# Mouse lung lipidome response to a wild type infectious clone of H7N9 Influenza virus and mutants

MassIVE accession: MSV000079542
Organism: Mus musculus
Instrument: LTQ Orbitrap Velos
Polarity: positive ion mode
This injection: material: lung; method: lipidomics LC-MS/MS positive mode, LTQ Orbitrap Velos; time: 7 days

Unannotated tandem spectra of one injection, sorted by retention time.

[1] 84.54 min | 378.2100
360.240 | 100%; 361.276 | 54%; 359.362 | 23%; 319.150 | 18%; 318.259 | 17%; 97.067 | 16%; 343.195 | 16%; 100.138 | 13%; 320.095 | 13%; 315.175 | 11%; 342.229 | 11%; 101.038 | 10%; 123.015 | 10%; 115.075 | 10%; 99.090 | 10%; 336.352 | 9%; 362.187 | 8%; 111.099 | 8%; 293.225 | 8%; 248.068 | 7%; 333.239 | 7%; 334.258 | 7%; 332.294 | 6%; 304.310 | 6%; 317.142 | 5%; 247.011 | 5%; 109.056 | 5%; 279.146 | 5%

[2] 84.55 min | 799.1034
184.073 | 100%; 429.065 | 26%; 739.562 | 16%; 100.112 | 14%; 146.982 | 13%; 314.924 | 9%; 185.077 | 8%; 164.010 | 6%; 593.595 | 6%; 120.966 | 6%; 200.780 | 5%; 589.637 | 5%; 688.072 | 5%; 378.678 | 5%; 186.866 | 5%; 95.086 | 5%; 688.234 | 5%; 123.042 | 5%; 667.260 | 5%; 197.064 | 4%; 525.233 | 4%; 98.960 | 4%; 197.076 | 4%; 603.729 | 4%

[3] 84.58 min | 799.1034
739.554 | 100%; 781.721 | 70%; 780.694 | 50%; 740.588 | 32%; 755.559 | 25%; 184.029 | 21%; 737.885 | 17%; 738.607 | 17%; 711.552 | 14%; 604.986 | 12%; 657.582 | 12%; 741.377 | 11%; 756.666 | 10%; 547.264 | 10%; 525.585 | 10%; 615.565 | 9%; 675.677 | 9%; 763.630 | 8%; 765.502 | 8%; 616.880 | 7%; 725.321 | 7%; 705.443 | 7%; 527.307 | 6%; 611.584 | 6%; 685.612 | 6%; 429.055 | 6%; 414.409 | 6%; 552.453 | 6%

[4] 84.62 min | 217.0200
157.039 | 100%; 199.013 | 96%; 173.070 | 83%; 155.049 | 57%; 176.018 | 52%; 175.045 | 19%; 147.195 | 15%; 159.047 | 13%; 158.017 | 13%; 114.992 | 13%; 161.126 | 10%; 185.173 | 8%; 123.106 | 8%; 183.111 | 8%; 156.053 | 7%; 129.085 | 6%; 121.061 | 6%; 98.075 | 4%; 135.117 | 4%; 193.857 | 4%; 189.077 | 3%; 133.095 | 3%; 166.189 | 3%; 122.040 | 3%; 190.059 | 3%; 125.079 | 3%

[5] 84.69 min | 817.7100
184.000 | 100%; 799.809 | 41%; 800.641 | 18%; 185.008 | 15%; 757.681 | 15%; 677.702 | 10%; 759.682 | 7%; 798.945 | 6%; 186.020 | 6%; 632.751 | 5%; 729.767 | 5%; 781.733 | 5%; 676.796 | 5%; 758.899 | 4%; 645.659 | 4%; 775.707 | 3%; 771.248 | 3%; 251.162 | 3%; 511.486 | 3%; 657.502 | 3%; 744.537 | 3%; 519.459 | 3%; 560.603 | 2%; 559.308 | 2%; 699.793 | 2%; 623.443 | 2%; 579.547 | 2%; 801.689 | 2%

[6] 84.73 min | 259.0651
241.165 | 100%; 216.866 | 66%; 242.180 | 49%; 199.185 | 44%; 157.030 | 37%; 201.073 | 20%; 185.218 | 18%; 181.148 | 12%; 217.796 | 12%; 227.207 | 9%; 215.224 | 9%; 198.147 | 9%; 225.166 | 8%; 175.056 | 8%; 169.181 | 7%; 170.162 | 7%; 155.148 | 7%; 195.074 | 6%; 135.081 | 6%; 152.195 | 6%; 171.181 | 6%; 224.176 | 6%; 173.113 | 6%; 121.030 | 5%; 149.165 | 5%; 145.125 | 5%; 153.124 | 5%; 214.229 | 5%

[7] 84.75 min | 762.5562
663.504 | 100%; 184.028 | 34%; 744.725 | 10%; 607.471 | 8%; 745.758 | 4%; 577.577 | 3%; 702.618 | 3%; 184.946 | 2%; 506.311 | 2%

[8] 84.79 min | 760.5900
184.039 | 100%; 742.812 | 23%; 505.203 | 15%; 281.076 | 13%; 504.240 | 10%; 431.128 | 9%; 283.121 | 8%; 742.105 | 7%; 743.680 | 6%; 503.206 | 5%; 619.695 | 5%; 282.139 | 5%; 185.080 | 4%; 700.501 | 4%; 430.158 | 4%; 429.153 | 4%; 506.184 | 3%; 725.771 | 3%; 355.110 | 3%; 606.681 | 3%; 370.998 | 2%; 643.729 | 2%; 724.736 | 2%; 496.456 | 2%

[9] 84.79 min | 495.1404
259.065 | 100%; 439.203 | 34%; 383.141 | 21%; 327.079 | 6%; 217.018 | 2%

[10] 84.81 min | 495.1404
259.034 | 100%; 439.186 | 31%; 477.387 | 10%; 435.359 | 5%; 476.374 | 4%; 437.405 | 2%

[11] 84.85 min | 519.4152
501.434 | 100%; 459.333 | 24%; 445.245 | 23%; 502.365 | 22%; 461.358 | 13%; 255.166 | 12%; 387.161 | 12%; 313.214 | 9%; 483.411 | 9%; 403.143 | 9%; 510.421 | 8%; 327.301 | 8%; 431.320 | 8%; 375.373 | 7%; 195.142 | 7%; 420.437 | 7%; 379.328 | 7%; 462.250 | 7%; 280.952 | 7%; 503.221 | 7%; 457.456 | 7%; 123.045 | 6%; 389.277 | 6%; 371.281 | 5%; 429.456 | 5%; 181.130 | 5%; 447.393 | 5%; 361.337 | 5%

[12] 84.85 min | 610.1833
355.070 | 100%; 285.010 | 31%; 221.084 | 27%; 299.062 | 18%; 281.051 | 16%; 149.045 | 15%; 239.095 | 13%; 400.985 | 12%; 283.263 | 9%; 415.037 | 9%; 418.996 | 6%; 266.998 | 5%; 344.976 | 4%; 167.055 | 3%; 100.112 | 3%

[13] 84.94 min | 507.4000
489.371 | 100%; 462.367 | 56%; 449.689 | 33%; 447.295 | 26%; 471.441 | 14%; 490.433 | 13%; 448.367 | 9%; 433.359 | 8%; 271.154 | 6%; 419.394 | 6%; 407.315 | 5%; 445.493 | 4%; 393.277 | 4%; 293.180 | 4%; 345.154 | 4%; 237.085 | 3%; 446.456 | 3%; 477.485 | 3%; 377.341 | 3%; 313.263 | 3%; 335.171 | 3%; 472.394 | 3%; 249.248 | 3%; 408.473 | 3%; 359.183 | 3%; 420.449 | 2%; 319.219 | 2%; 323.281 | 2%

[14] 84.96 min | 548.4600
530.551 | 100%; 531.417 | 50%; 449.463 | 23%; 488.239 | 21%; 418.406 | 18%; 448.344 | 16%; 490.257 | 16%; 475.388 | 15%; 491.083 | 14%; 529.615 | 13%; 489.314 | 13%; 513.281 | 11%; 512.384 | 10%; 504.436 | 9%; 460.520 | 9%; 306.240 | 9%; 486.504 | 7%; 474.391 | 7%; 305.239 | 6%; 463.309 | 6%; 430.189 | 6%; 385.319 | 6%; 516.475 | 5%; 417.307 | 5%; 326.312 | 5%; 390.729 | 5%; 278.103 | 5%; 197.135 | 5%

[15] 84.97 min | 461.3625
149.023 | 100%; 255.120 | 12%; 100.112 | 8%; 387.172 | 7%; 181.084 | 6%; 167.033 | 5%; 329.157 | 4%; 137.057 | 4%; 389.252 | 4%; 269.138 | 3%; 123.042 | 3%; 183.062 | 3%; 101.116 | 3%; 318.172 | 3%; 361.271 | 3%; 447.655 | 3%; 252.734 | 2%; 291.209 | 2%; 428.866 | 2%; 330.079 | 2%; 366.350 | 2%; 206.886 | 2%; 424.164 | 2%; 131.080 | 2%; 294.032 | 2%

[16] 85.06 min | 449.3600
291.125 | 100%; 290.124 | 89%; 141.078 | 75%; 431.323 | 74%; 142.082 | 56%; 449.357 | 40%; 289.072 | 38%; 309.176 | 34%; 85.067 | 22%; 99.080 | 22%; 308.168 | 21%; 389.195 | 19%; 432.290 | 18%; 100.044 | 12%; 391.328 | 10%; 361.248 | 10%; 143.124 | 10%; 86.044 | 9%; 433.199 | 9%; 148.959 | 8%; 413.500 | 7%; 307.149 | 7%; 277.138 | 4%; 403.480 | 4%; 349.215 | 3%; 387.305 | 3%; 392.382 | 3%; 335.370 | 3%

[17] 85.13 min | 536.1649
299.062 | 100%; 281.051 | 79%; 149.045 | 58%; 415.037 | 48%; 344.976 | 23%; 359.029 | 15%; 221.085 | 12%; 167.055 | 12%; 341.018 | 11%; 223.063 | 11%; 326.966 | 7%; 417.857 | 6%; 100.112 | 6%; 239.095 | 5%; 476.871 | 5%; 147.066 | 5%; 225.043 | 4%; 355.070 | 3%

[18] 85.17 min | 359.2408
341.277 | 100%; 299.191 | 53%; 342.206 | 53%; 271.177 | 30%; 285.230 | 24%; 313.292 | 24%; 211.103 | 23%; 301.308 | 16%; 317.209 | 15%; 255.184 | 15%; 237.239 | 13%; 155.135 | 11%; 227.159 | 10%; 315.184 | 9%; 297.790 | 9%; 303.220 | 9%; 331.176 | 8%; 137.177 | 8%; 263.225 | 7%; 267.167 | 7%; 257.254 | 7%; 316.261 | 7%; 306.272 | 7%; 327.323 | 6%; 314.284 | 6%; 295.354 | 6%; 149.116 | 5%; 171.213 | 5%

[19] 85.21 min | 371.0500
328.975 | 100%; 259.146 | 95%; 355.047 | 72%; 353.134 | 48%; 128.996 | 28%; 241.105 | 24%; 147.022 | 24%; 194.991 | 21%; 311.136 | 19%; 294.922 | 15%; 268.203 | 9%; 354.182 | 8%; 352.238 | 7%; 313.057 | 6%; 255.122 | 6%; 328.141 | 5%; 106.053 | 5%; 253.099 | 4%; 297.133 | 4%; 239.122 | 4%; 111.001 | 4%; 283.115 | 4%; 268.999 | 3%; 309.336 | 3%; 123.001 | 3%; 326.281 | 3%; 335.189 | 3%; 183.062 | 3%

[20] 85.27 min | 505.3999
487.530 | 100%; 445.285 | 25%; 488.444 | 20%; 447.201 | 19%; 417.271 | 14%; 469.468 | 11%; 496.954 | 8%; 461.476 | 7%; 448.711 | 6%; 459.407 | 6%; 359.320 | 6%; 486.542 | 5%; 279.186 | 5%; 387.281 | 4%; 295.183 | 4%; 405.194 | 4%; 462.216 | 4%; 195.058 | 4%; 346.198 | 4%; 415.814 | 4%; 281.990 | 4%; 419.252 | 4%; 284.222 | 4%; 139.080 | 3%; 401.359 | 3%; 357.266 | 3%; 375.205 | 3%; 325.342 | 3%

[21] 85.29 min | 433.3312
98.984 | 100%; 149.023 | 34%; 210.950 | 17%; 208.953 | 11%

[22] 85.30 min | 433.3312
289.077 | 100%; 275.075 | 99%; 320.894 | 75%; 141.082 | 69%; 127.039 | 60%; 322.875 | 57%; 85.092 | 37%; 293.136 | 30%; 307.151 | 25%; 415.333 | 24%; 99.083 | 17%; 148.991 | 16%; 210.865 | 11%; 318.941 | 11%; 345.212 | 6%; 375.252 | 6%; 373.231 | 5%; 208.916 | 4%; 416.313 | 4%; 274.008 | 4%; 397.315 | 4%; 321.906 | 3%; 323.951 | 3%; 319.978 | 3%; 359.162 | 3%; 287.083 | 3%; 238.907 | 3%; 424.833 | 2%

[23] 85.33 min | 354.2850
103.091 | 100%; 175.069 | 67%; 337.242 | 30%; 336.333 | 7%

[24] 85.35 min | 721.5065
184.073 | 100%; 185.077 | 17%; 100.112 | 6%; 181.082 | 5%; 623.550 | 4%; 680.899 | 4%; 123.042 | 4%; 600.071 | 4%; 199.031 | 3%; 188.163 | 3%; 231.097 | 3%

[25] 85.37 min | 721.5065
703.525 | 100%; 661.472 | 59%; 184.097 | 36%; 591.361 | 19%; 704.697 | 19%; 469.382 | 17%; 633.295 | 17%; 685.512 | 16%; 623.632 | 16%; 605.434 | 14%; 401.215 | 13%; 559.422 | 13%; 647.478 | 12%; 662.947 | 12%; 493.112 | 11%; 473.116 | 10%; 533.430 | 10%; 385.241 | 10%; 519.244 | 9%; 429.318 | 9%; 517.552 | 9%; 575.665 | 9%; 449.334 | 9%; 573.525 | 8%; 601.630 | 8%; 309.086 | 8%; 185.019 | 8%; 561.450 | 8%

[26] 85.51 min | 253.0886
210.946 | 100%; 235.116 | 56%; 195.008 | 21%; 192.999 | 15%; 217.167 | 10%; 207.140 | 9%; 168.950 | 6%; 179.197 | 5%; 123.072 | 4%; 236.084 | 3%; 125.111 | 3%; 197.064 | 3%; 211.902 | 3%; 165.101 | 3%; 137.116 | 2%; 153.122 | 2%; 141.067 | 2%

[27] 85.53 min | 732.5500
184.007 | 100%; 715.632 | 22%; 714.750 | 20%; 672.507 | 11%; 364.282 | 4%; 591.579 | 4%; 713.900 | 4%; 696.317 | 3%; 697.698 | 2%; 496.414 | 2%; 686.594 | 2%; 670.885 | 2%; 560.527 | 2%

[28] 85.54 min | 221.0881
118.984 | 100%; 221.085 | 40%; 161.031 | 36%; 179.041 | 16%; 104.968 | 13%; 116.968 | 11%; 102.953 | 6%; 132.999 | 4%; 90.952 | 3%; 136.994 | 2%; 177.048 | 2%; 160.927 | 2%

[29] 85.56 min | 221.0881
203.127 | 100%; 161.114 | 45%; 179.186 | 19%; 175.125 | 14%; 163.129 | 13%; 125.146 | 13%; 165.134 | 11%; 193.238 | 8%; 177.200 | 7%; 204.202 | 6%; 137.097 | 6%; 151.156 | 6%; 111.135 | 5%; 162.057 | 5%; 180.004 | 4%; 149.098 | 4%; 121.147 | 4%; 107.069 | 4%; 113.137 | 4%; 178.100 | 3%; 96.098 | 3%; 128.170 | 3%; 119.074 | 3%; 157.083 | 2%; 147.084 | 2%; 131.143 | 2%

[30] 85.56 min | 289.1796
172.972 | 100%; 174.915 | 80%; 106.086 | 44%; 229.034 | 21%; 144.941 | 17%; 116.909 | 16%; 228.205 | 16%; 107.090 | 14%; 271.170 | 10%; 271.243 | 7%; 227.200 | 6%; 190.981 | 6%; 224.966 | 6%; 271.206 | 6%; 173.972 | 6%; 177.068 | 5%; 135.117 | 4%; 98.985 | 4%; 104.992 | 4%; 109.064 | 4%; 174.969 | 4%; 232.993 | 4%; 160.976 | 3%; 124.999 | 3%; 179.073 | 3%; 177.128 | 3%; 162.975 | 3%; 174.950 | 3%
